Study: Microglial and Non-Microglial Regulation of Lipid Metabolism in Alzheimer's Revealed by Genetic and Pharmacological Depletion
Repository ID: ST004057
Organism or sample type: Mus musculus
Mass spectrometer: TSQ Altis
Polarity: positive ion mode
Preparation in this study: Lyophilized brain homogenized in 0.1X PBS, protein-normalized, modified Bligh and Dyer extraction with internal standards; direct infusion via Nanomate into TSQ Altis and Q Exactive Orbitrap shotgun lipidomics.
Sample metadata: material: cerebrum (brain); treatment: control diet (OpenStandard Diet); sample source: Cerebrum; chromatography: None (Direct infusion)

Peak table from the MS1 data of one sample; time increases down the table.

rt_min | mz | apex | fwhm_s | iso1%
5.82 | 671.8 | 1.0e5 | 3 | -
5.82 | 890.8 | 9.7e4 | 9 | -
5.82 | 924.2 | 9.2e4 | 7 | -
5.82 | 951.9 | 7.9e4 | 13 | -
5.82 | 859.4 | 7.2e4 | 8 | -
5.82 | 602.2 | 6.9e4 | 6 | -
5.82 | 642.7 | 6.7e4 | 6 | -
5.82 | 676.7 | 6.3e4 | 9 | -
5.82 | 950.3 | 5.8e4 | 5 | -
5.84 | 613.9 | 1.1e5 | 4 | -
5.84 | 978.1 | 9.4e4 | 3 | -
5.84 | 875.6 | 9.2e4 | 9 | -
5.84 | 874.1 | 6.2e4 | 6 | -
5.84 | 975.0 | 6.1e4 | 9 | 96
5.85 | 827.9 | 1.3e5 | 13 | -
5.85 | 891.8 | 1.2e5 | 7 | -
5.85 | 960.4 | 1.2e5 | 8 | -
5.85 | 677.7 | 9.6e4 | 7 | -
5.85 | 998.7 | 8.5e4 | 10 | -
5.85 | 935.5 | 7.8e4 | 6 | -
5.86 | 993.8 | 1.3e5 | 5 | -
5.86 | 993.2 | 1.0e5 | 10 | -
5.86 | 864.0 | 9.8e4 | 12 | -
5.86 | 752.3 | 9.3e4 | 5 | -
5.86 | 647.7 | 8.7e4 | 18 | -
5.86 | 997.6 | 7.8e4 | 18 | -
5.86 | 699.0 | 6.4e4 | 5 | -
5.86 | 957.2 | 6.1e4 | 11 | -
5.86 | 908.4 | 5.7e4 | 6 | -
5.88 | 959.9 | 1.1e5 | 5 | -
5.88 | 910.1 | 1.0e5 | 9 | -
5.88 | 965.4 | 9.3e4 | 12 | 91
5.88 | 874.9 | 8.5e4 | 11 | -
5.88 | 963.9 | 8.4e4 | 5 | -
5.88 | 871.3 | 8.0e4 | 14 | 80
5.88 | 958.1 | 6.8e4 | 9 | -
5.88 | 984.0 | 6.1e4 | 6 | -
5.88 | 977.1 | 4.3e4 | 9 | -
5.89 | 941.3 | 1.2e5 | 7 | -
5.89 | 671.5 | 1.2e5 | 6 | -
5.89 | 731.2 | 1.2e5 | 8 | -
5.89 | 667.0 | 1.2e5 | 5 | -
5.89 | 899.0 | 1.2e5 | 6 | -
5.89 | 715.8 | 1.2e5 | 6 | -
5.89 | 654.8 | 1.1e5 | 15 | -
5.89 | 652.3 | 1.0e5 | 6 | -
5.89 | 904.6 | 1.0e5 | 14 | -
5.89 | 644.8 | 1.0e5 | 8 | -
5.89 | 669.0 | 7.2e4 | 8 | -
5.89 | 979.3 | 5.2e4 | 8 | -
5.91 | 703.3 | 1.3e5 | 6 | -
5.91 | 834.0 | 1.0e5 | 8 | -
5.91 | 945.3 | 1.0e5 | 7 | -
5.91 | 688.0 | 8.4e4 | 5 | -
5.91 | 992.8 | 7.8e4 | 8 | -
5.91 | 670.1 | 7.6e4 | 9 | -
5.91 | 639.7 | 5.3e4 | 14 | -
5.91 | 998.1 | 5.2e4 | 18 | -
5.92 | 987.9 | 1.3e5 | 8 | 74
5.92 | 923.6 | 1.1e5 | 5 | -
5.92 | 986.5 | 1.1e5 | 8 | -
5.92 | 831.1 | 9.9e4 | 6 | -
5.92 | 991.2 | 8.1e4 | 6 | -
5.92 | 925.9 | 7.7e4 | 9 | -
5.92 | 918.9 | 7.4e4 | 16 | -
5.92 | 984.8 | 7.1e4 | 22 | -
5.92 | 995.5 | 6.4e4 | 16 | -
5.92 | 954.5 | 6.2e4 | 13 | -
5.92 | 974.3 | 5.3e4 | 26 | -
5.93 | 965.9 | 1.2e5 | 6 | 55
5.93 | 649.0 | 1.2e5 | 12 | -
5.93 | 906.5 | 1.2e5 | 7 | -
5.93 | 672.8 | 1.1e5 | 22 | -
5.93 | 651.5 | 1.1e5 | 12 | -
5.93 | 902.8 | 9.8e4 | 3 | -
5.93 | 727.3 | 9.5e4 | 11 | -
5.93 | 611.9 | 9.3e4 | 10 | -
5.93 | 967.6 | 8.3e4 | 5 | -
5.93 | 642.1 | 7.1e4 | 5 | -
5.93 | 613.9 | 6.7e4 | 6 | -
5.93 | 706.8 | 6.6e4 | 7 | -
5.93 | 937.4 | 4.8e4 | 10 | -
5.95 | 714.9 | 1.2e5 | 4 | -
5.95 | 962.4 | 1.2e5 | 6 | -
5.95 | 970.1 | 9.3e4 | 27 | -
5.95 | 961.6 | 9.3e4 | 4 | -
5.95 | 896.1 | 9.3e4 | 5 | -
5.95 | 926.5 | 9.0e4 | 12 | -
5.95 | 969.2 | 7.8e4 | 6 | -
5.95 | 686.6 | 7.2e4 | 5 | -
5.96 | 661.8 | 1.3e5 | 5 | -
5.96 | 936.7 | 1.2e5 | 6 | 82
5.96 | 659.1 | 8.8e4 | 8 | -
5.96 | 713.3 | 8.2e4 | 10 | -
5.96 | 972.8 | 7.8e4 | 8 | -
5.96 | 930.4 | 7.6e4 | 10 | -
5.96 | 911.1 | 6.9e4 | 6 | -
5.96 | 685.9 | 6.6e4 | 10 | -
5.96 | 644.3 | 5.3e4 | 3 | -
5.97 | 929.7 | 9.7e4 | 6 | -
5.97 | 698.9 | 8.4e4 | 6 | -
5.97 | 628.1 | 8.2e4 | 5 | -
5.97 | 980.1 | 3.8e4 | 9 | -
5.99 | 924.6 | 1.1e5 | 5 | 80
5.99 | 655.4 | 1.0e5 | 25 | -
5.99 | 656.4 | 1.0e5 | 12 | -
5.99 | 887.5 | 9.3e4 | 10 | -
5.99 | 922.7 | 7.9e4 | 5 | -
5.99 | 880.0 | 7.7e4 | 6 | -
5.99 | 872.6 | 4.8e4 | 3 | -
6.00 | 876.6 | 1.3e5 | 5 | -
6.00 | 922.1 | 1.2e5 | 5 | -
6.00 | 610.9 | 9.5e4 | 10 | -
6.00 | 938.2 | 9.2e4 | 6 | -
6.00 | 973.7 | 8.8e4 | 10 | -
6.00 | 968.9 | 8.6e4 | 5 | -
6.00 | 924.1 | 6.9e4 | 5 | -
6.00 | 993.2 | 5.2e4 | 10 | -
6.01 | 901.6 | 1.2e5 | 8 | -
6.01 | 944.3 | 1.1e5 | 9 | -
6.01 | 649.4 | 9.6e4 | 6 | -
6.01 | 705.1 | 7.9e4 | 6 | -
6.01 | 996.8 | 7.2e4 | 16 | -
6.01 | 998.6 | 7.0e4 | 6 | -
6.01 | 994.3 | 5.9e4 | 6 | -
6.03 | 918.2 | 8.2e4 | 7 | -
6.03 | 933.2 | 7.7e4 | 6 | -
6.04 | 941.5 | 1.3e5 | 6 | -
6.04 | 899.0 | 9.9e4 | 6 | -
6.04 | 614.4 | 8.2e4 | 12 | -
6.04 | 952.6 | 6.5e4 | 22 | -
6.04 | 970.6 | 3.7e4 | 6 | -
6.05 | 708.5 | 1.3e5 | 10 | -
6.05 | 713.5 | 1.1e5 | 8 | -
6.05 | 863.2 | 9.4e4 | 16 | -
6.05 | 877.0 | 9.3e4 | 5 | -
6.05 | 684.0 | 8.9e4 | 3 | -
6.05 | 605.6 | 8.8e4 | 7 | -
6.05 | 938.5 | 8.4e4 | 7 | -
6.05 | 959.7 | 7.4e4 | 14 | -
6.05 | 981.9 | 6.8e4 | 5 | -
6.07 | 909.6 | 1.2e5 | 6 | -
6.07 | 979.7 | 1.1e5 | 10 | -
6.07 | 903.8 | 9.5e4 | 6 | -
6.07 | 672.2 | 9.4e4 | 10 | -
6.07 | 876.3 | 8.8e4 | 7 | -
6.07 | 986.1 | 8.6e4 | 17 | -
6.07 | 951.3 | 6.0e4 | 11 | -
6.08 | 639.4 | 1.3e5 | 4 | 58
6.08 | 907.3 | 1.2e5 | 4 | -
6.08 | 714.8 | 1.1e5 | 5 | -
6.08 | 845.5 | 1.1e5 | 10 | -
6.08 | 658.6 | 1.0e5 | 2 | -
6.08 | 701.2 | 9.5e4 | 6 | -
6.08 | 884.3 | 9.3e4 | 8 | 79
6.08 | 702.2 | 7.7e4 | 6 | -
6.08 | 989.2 | 7.6e4 | 6 | -
6.08 | 690.1 | 7.2e4 | 6 | -
6.08 | 613.9 | 6.8e4 | 2 | -
6.08 | 666.9 | 3.3e4 | 6 | -
6.09 | 622.9 | 1.0e5 | 10 | -
6.09 | 922.6 | 1.0e5 | 8 | -
6.09 | 990.6 | 9.5e4 | 6 | -
6.09 | 926.8 | 9.3e4 | 5 | -
6.09 | 992.1 | 8.1e4 | 7 | -
6.09 | 624.3 | 7.6e4 | 5 | -
6.09 | 645.3 | 7.5e4 | 10 | -
6.09 | 925.1 | 6.3e4 | 10 | -
6.09 | 996.2 | 4.4e4 | 6 | -
6.11 | 887.7 | 1.2e5 | 7 | -
6.11 | 628.3 | 9.5e4 | 10 | -
6.11 | 959.1 | 9.5e4 | 6 | -
6.11 | 986.8 | 7.4e4 | 6 | -
6.11 | 642.5 | 3.8e4 | 7 | -
6.12 | 619.6 | 1.0e5 | 6 | -
6.12 | 979.3 | 9.6e4 | 4 | 77
6.12 | 978.5 | 9.2e4 | 20 | -
6.12 | 646.9 | 9.2e4 | 6 | -
6.12 | 980.8 | 9.1e4 | 5 | -
6.12 | 897.4 | 8.8e4 | 7 | -
6.12 | 982.9 | 8.7e4 | 6 | -
6.12 | 966.9 | 7.5e4 | 7 | -
6.12 | 969.2 | 7.1e4 | 4 | -
6.12 | 634.5 | 5.9e4 | 5 | -
6.12 | 699.8 | 4.5e4 | 5 | -
6.12 | 924.2 | 4.3e4 | 6 | -
6.13 | 674.8 | 1.3e5 | 10 | -
6.13 | 625.4 | 1.1e5 | 6 | -
6.13 | 895.4 | 1.0e5 | 7 | -
6.13 | 975.4 | 8.3e4 | 11 | -
6.13 | 972.5 | 8.3e4 | 6 | -
6.15 | 650.5 | 1.3e5 | 5 | -
6.15 | 932.6 | 1.1e5 | 3 | -
6.15 | 933.7 | 1.1e5 | 14 | -
6.15 | 702.6 | 9.9e4 | 6 | -
6.15 | 657.1 | 9.4e4 | 7 | -
6.15 | 935.1 | 9.2e4 | 11 | -
6.15 | 982.2 | 8.3e4 | 24 | -
6.15 | 954.7 | 7.3e4 | 4 | -
6.16 | 685.8 | 1.1e5 | 4 | -
6.16 | 611.9 | 1.1e5 | 6 | -
6.16 | 654.3 | 9.7e4 | 6 | -
6.16 | 938.8 | 7.3e4 | 13 | -
6.16 | 974.0 | 5.6e4 | 4 | -
6.17 | 850.3 | 1.3e5 | 6 | -
6.17 | 728.7 | 1.3e5 | 5 | -
6.17 | 908.2 | 9.2e4 | 18 | -
6.17 | 727.1 | 7.7e4 | 6 | -
6.17 | 646.0 | 6.0e4 | 3 | -
6.17 | 987.5 | 5.8e4 | 6 | -
6.19 | 858.7 | 1.3e5 | 7 | -
6.19 | 945.7 | 1.1e5 | 5 | -
6.19 | 610.4 | 9.9e4 | 18 | -
6.19 | 726.0 | 9.8e4 | 7 | -
6.19 | 939.8 | 9.8e4 | 10 | -
6.19 | 667.7 | 9.0e4 | 5 | -
6.19 | 717.8 | 8.9e4 | 5 | -
6.19 | 937.5 | 8.4e4 | 10 | -
6.19 | 868.2 | 7.4e4 | 5 | -
6.19 | 666.0 | 7.2e4 | 10 | -
6.19 | 933.3 | 6.4e4 | 5 | -
6.19 | 989.9 | 6.2e4 | 6 | -
6.19 | 717.1 | 5.1e4 | 5 | -
6.20 | 962.8 | 1.3e5 | 4 | -
6.20 | 673.7 | 1.3e5 | 6 | -
6.20 | 605.4 | 1.2e5 | 7 | -
6.20 | 872.4 | 1.2e5 | 6 | -
6.20 | 671.9 | 1.0e5 | 10 | -
6.20 | 964.6 | 8.2e4 | 9 | -
6.21 | 676.0 | 1.2e5 | 3 | -
6.21 | 999.4 | 1.1e5 | 5 | -
6.21 | 621.5 | 9.8e4 | 17 | -
6.21 | 940.6 | 9.6e4 | 10 | -
6.21 | 934.7 | 9.5e4 | 6 | -
6.21 | 620.2 | 8.1e4 | 16 | -
6.21 | 911.1 | 7.9e4 | 11 | -
6.21 | 927.4 | 7.4e4 | 15 | -
6.21 | 915.2 | 7.0e4 | 7 | -
6.21 | 844.9 | 6.4e4 | 12 | -
6.21 | 995.3 | 5.6e4 | 7 | -
6.23 | 907.7 | 1.2e5 | 6 | -
6.23 | 859.6 | 1.2e5 | 6 | -
6.23 | 986.6 | 8.5e4 | 7 | -
6.23 | 691.2 | 8.3e4 | 3 | -
6.23 | 978.0 | 8.1e4 | 4 | -
6.23 | 607.9 | 8.0e4 | 11 | -
6.23 | 887.1 | 6.7e4 | 5 | -
6.23 | 991.2 | 6.3e4 | 9 | -
6.23 | 950.8 | 5.6e4 | 10 | -
6.24 | 704.5 | 1.3e5 | 14 | -
6.24 | 860.6 | 1.3e5 | 12 | -
6.24 | 665.1 | 1.2e5 | 6 | -
6.24 | 670.4 | 1.1e5 | 8 | -
6.24 | 930.5 | 1.1e5 | 4 | -
6.24 | 931.9 | 1.1e5 | 4 | 68
6.24 | 642.3 | 9.7e4 | 5 | -
6.24 | 894.1 | 5.6e4 | 6 | -
6.25 | 923.9 | 1.3e5 | 7 | 89
6.25 | 871.0 | 1.1e5 | 5 | -
6.25 | 625.1 | 1.1e5 | 14 | -
6.25 | 629.0 | 1.0e5 | 6 | -
6.25 | 707.1 | 9.8e4 | 8 | -
6.25 | 983.3 | 9.0e4 | 5 | -
6.25 | 929.2 | 7.3e4 | 13 | -
6.25 | 993.9 | 5.8e4 | 13 | -
6.25 | 684.1 | 5.1e4 | 7 | -
6.27 | 660.7 | 1.2e5 | 7 | -
6.27 | 658.5 | 1.2e5 | 6 | -
6.27 | 902.1 | 1.1e5 | 6 | -
6.27 | 908.7 | 1.1e5 | 5 | -
6.27 | 901.3 | 1.0e5 | 8 | -
6.27 | 876.2 | 8.4e4 | 8 | -
6.27 | 906.1 | 8.1e4 | 10 | -
6.27 | 656.0 | 6.5e4 | 12 | -
6.27 | 668.9 | 5.6e4 | 6 | -
6.27 | 967.6 | 5.3e4 | 10 | -
6.28 | 632.9 | 1.2e5 | 8 | -
6.28 | 634.4 | 1.2e5 | 8 | -
6.28 | 991.7 | 9.6e4 | 4 | -
6.28 | 989.6 | 7.5e4 | 6 | -
6.28 | 975.8 | 7.0e4 | 28 | -
6.29 | 654.5 | 9.9e4 | 14 | -
6.29 | 950.5 | 9.0e4 | 17 | -
6.29 | 646.8 | 8.7e4 | 15 | -
6.29 | 955.8 | 7.3e4 | 6 | -
6.29 | 888.8 | 6.0e4 | 11 | -
6.29 | 984.9 | 5.5e4 | 6 | -
6.31 | 646.3 | 1.2e5 | 13 | -
6.31 | 947.6 | 1.2e5 | 5 | -
6.31 | 642.8 | 1.2e5 | 4 | -
6.31 | 618.3 | 1.2e5 | 4 | -
6.31 | 845.8 | 9.3e4 | 11 | -
6.31 | 914.2 | 9.0e4 | 10 | -
6.31 | 971.9 | 8.1e4 | 6 | -
6.31 | 954.7 | 6.9e4 | 10 | -
6.32 | 967.2 | 1.1e5 | 13 | 68
6.32 | 965.4 | 1.0e5 | 13 | 86
6.32 | 686.3 | 9.5e4 | 15 | -
6.32 | 881.0 | 9.0e4 | 9 | -
6.32 | 832.1 | 8.2e4 | 6 | -
6.32 | 971.1 | 7.3e4 | 12 | -
6.32 | 911.7 | 7.0e4 | 13 | -
6.33 | 957.8 | 1.3e5 | 3 | -
6.33 | 649.1 | 1.3e5 | 7 | 65
6.33 | 890.3 | 1.1e5 | 6 | -
6.33 | 879.7 | 9.7e4 | 4 | -
6.33 | 956.5 | 9.4e4 | 7 | -
6.33 | 916.7 | 7.1e4 | 11 | -
6.35 | 700.0 | 1.2e5 | 4 | -
6.35 | 823.8 | 1.1e5 | 4 | -
6.35 | 928.4 | 9.5e4 | 3 | -
6.35 | 940.8 | 8.5e4 | 6 | -
6.35 | 964.9 | 8.4e4 | 20 | -
6.35 | 971.5 | 7.6e4 | 6 | -
6.35 | 640.7 | 6.9e4 | 7 | -
6.35 | 661.1 | 6.4e4 | 10 | -
6.36 | 703.4 | 1.3e5 | 11 | -
6.36 | 701.2 | 1.0e5 | 9 | -
6.36 | 847.1 | 8.8e4 | 6 | -
6.36 | 668.4 | 8.1e4 | 10 | -
6.36 | 660.3 | 7.9e4 | 18 | -
6.36 | 981.5 | 4.4e4 | 9 | -
6.37 | 804.8 | 1.3e5 | 8 | -
6.37 | 621.1 | 1.3e5 | 6 | -
6.37 | 663.6 | 1.1e5 | 7 | -
6.37 | 622.4 | 1.1e5 | 3 | -
6.37 | 663.0 | 8.8e4 | 6 | -
6.37 | 624.0 | 8.7e4 | 6 | -
6.37 | 979.1 | 6.9e4 | 7 | 74
6.37 | 861.2 | 6.7e4 | 10 | -
6.39 | 609.3 | 1.3e5 | 4 | -
6.39 | 605.3 | 1.2e5 | 8 | -
6.39 | 894.5 | 1.2e5 | 11 | -
6.39 | 939.2 | 8.8e4 | 6 | -
6.40 | 959.2 | 1.1e5 | 9 | 78
6.40 | 903.0 | 1.1e5 | 5 | -
6.40 | 773.1 | 9.3e4 | 12 | -
6.40 | 666.0 | 8.2e4 | 6 | -
6.40 | 993.3 | 8.0e4 | 9 | -
6.40 | 872.3 | 7.5e4 | 6 | -
6.40 | 927.9 | 7.0e4 | 8 | -
6.41 | 634.9 | 1.3e5 | 9 | -
6.41 | 638.9 | 1.3e5 | 6 | -
6.41 | 698.2 | 1.2e5 | 5 | -
6.41 | 961.4 | 1.1e5 | 6 | -
6.41 | 959.8 | 9.0e4 | 14 | 92
6.41 | 999.4 | 8.0e4 | 12 | -
6.41 | 997.2 | 6.9e4 | 12 | -
6.43 | 883.3 | 1.3e5 | 8 | -
6.43 | 824.3 | 1.3e5 | 14 | -
6.43 | 858.5 | 1.2e5 | 10 | -
6.43 | 637.6 | 1.2e5 | 8 | -
6.43 | 674.7 | 1.1e5 | 6 | -
6.43 | 676.3 | 1.0e5 | 10 | -
6.43 | 626.0 | 1.0e5 | 3 | -
6.43 | 600.4 | 9.6e4 | 10 | -
6.43 | 911.8 | 9.4e4 | 2 | -
6.43 | 890.1 | 8.2e4 | 14 | 89
6.43 | 951.3 | 7.9e4 | 15 | -
6.43 | 672.4 | 7.8e4 | 13 | -
6.43 | 938.5 | 7.4e4 | 10 | -
6.43 | 992.2 | 7.3e4 | 13 | -
6.43 | 920.1 | 6.4e4 | 8 | -
6.44 | 853.8 | 1.2e5 | 4 | -
6.44 | 827.1 | 1.2e5 | 8 | -
6.44 | 885.2 | 1.1e5 | 5 | -
6.44 | 888.1 | 9.9e4 | 15 | -
6.44 | 917.1 | 9.7e4 | 3 | -
6.44 | 910.7 | 9.1e4 | 6 | -
6.44 | 984.8 | 7.7e4 | 7 | -
6.44 | 881.8 | 7.2e4 | 2 | -
6.45 | 732.7 | 1.2e5 | 6 | -
6.45 | 678.5 | 1.2e5 | 26 | -
6.45 | 868.2 | 1.2e5 | 13 | -
6.45 | 986.8 | 1.2e5 | 5 | -
6.45 | 985.5 | 8.1e4 | 9 | -
6.45 | 720.0 | 7.1e4 | 10 | -
6.47 | 945.9 | 1.2e5 | 9 | 72
6.47 | 911.3 | 1.2e5 | 10 | -
6.47 | 944.3 | 9.0e4 | 6 | -
6.47 | 718.9 | 7.2e4 | 8 | -
6.48 | 870.2 | 1.3e5 | 8 | -
6.48 | 663.1 | 1.0e5 | 4 | -
6.48 | 877.5 | 8.9e4 | 6 | -
6.48 | 995.9 | 8.5e4 | 10 | -
6.48 | 970.9 | 6.4e4 | 5 | -
6.49 | 661.5 | 1.2e5 | 6 | -
6.49 | 932.2 | 9.7e4 | 8 | -
6.49 | 640.4 | 8.3e4 | 8 | -
6.49 | 975.1 | 7.9e4 | 8 | -
6.49 | 634.0 | 6.6e4 | 9 | -
6.51 | 860.8 | 1.3e5 | 7 | -
6.51 | 961.8 | 1.2e5 | 7 | -
6.51 | 896.7 | 1.2e5 | 14 | -
6.51 | 967.5 | 1.1e5 | 10 | -
6.51 | 924.4 | 9.8e4 | 6 | 92
6.51 | 621.2 | 9.1e4 | 6 | -
6.51 | 732.0 | 8.9e4 | 8 | -
6.51 | 910.3 | 8.8e4 | 18 | -
6.51 | 969.4 | 7.8e4 | 9 | -
